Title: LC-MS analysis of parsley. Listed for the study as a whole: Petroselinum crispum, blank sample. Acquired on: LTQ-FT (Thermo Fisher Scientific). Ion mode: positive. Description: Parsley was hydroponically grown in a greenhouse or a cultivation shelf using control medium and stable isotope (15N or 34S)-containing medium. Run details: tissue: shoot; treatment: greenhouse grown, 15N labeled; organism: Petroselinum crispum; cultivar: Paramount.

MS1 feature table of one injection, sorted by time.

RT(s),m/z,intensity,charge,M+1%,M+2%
5008,909.5732,7.8e4,1,46,16
5008,454.2929,2.8e4,-,-,-
5008,455.2812,2.5e4,1,29,-
5008,526.2310,2.3e4,-,-,-
5013,552.2229,3.4e4,1,28,-
5015,535.1963,4.0e4,1,32,-
5031,433.2583,9.6e4,1,23,3
5034,471.2142,3.2e4,1,27,-
5044,183.0863,3.5e4,-,-,-
5064,357.2423,2.8e4,1,21,-
5079,544.2178,3.1e4,1,32,-
5079,679.4052,2.4e4,1,44,-
5081,714.4422,9.0e4,1,38,8
5081,517.3524,2.5e4,1,30,-
5097,183.0857,3.0e4,-,-,-
5121,183.0863,3.7e4,-,-,-
5132,814.5312,2.6e4,1,41,-
5153,481.3054,3.8e4,1,27,-
5156,746.4685,3.7e4,1,36,-
5156,207.1014,2.2e4,-,-,-
5162,207.1013,4.1e4,1,18,-
5172,534.3634,7.6e4,1,26,-
5187,318.1335,3.9e4,1,18,-
5187,233.0444,3.8e4,1,13,-
5187,601.2070,3.1e4,1,35,-
5187,700.4267,2.3e4,1,35,-
5189,618.2332,6.6e4,1,33,6
5200,523.2799,3.0e4,1,29,-
5208,183.0863,3.2e4,-,-,-
5214,497.3265,4.7e4,1,30,-
5216,496.3399,4.3e4,1,37,5
5219,993.6670,7.5e4,1,56,-
5223,499.3438,2.5e4,-,-,-
5231,203.0335,4.4e4,-,-,-
5233,622.3469,3.7e4,1,24,-
5233,183.0863,3.0e4,-,-,-
5237,581.6133,3.2e4,-,-,-
5237,650.0348,3.0e4,-,-,-
5243,541.1856,6.6e4,1,36,-
5243,695.2039,2.7e4,1,44,-
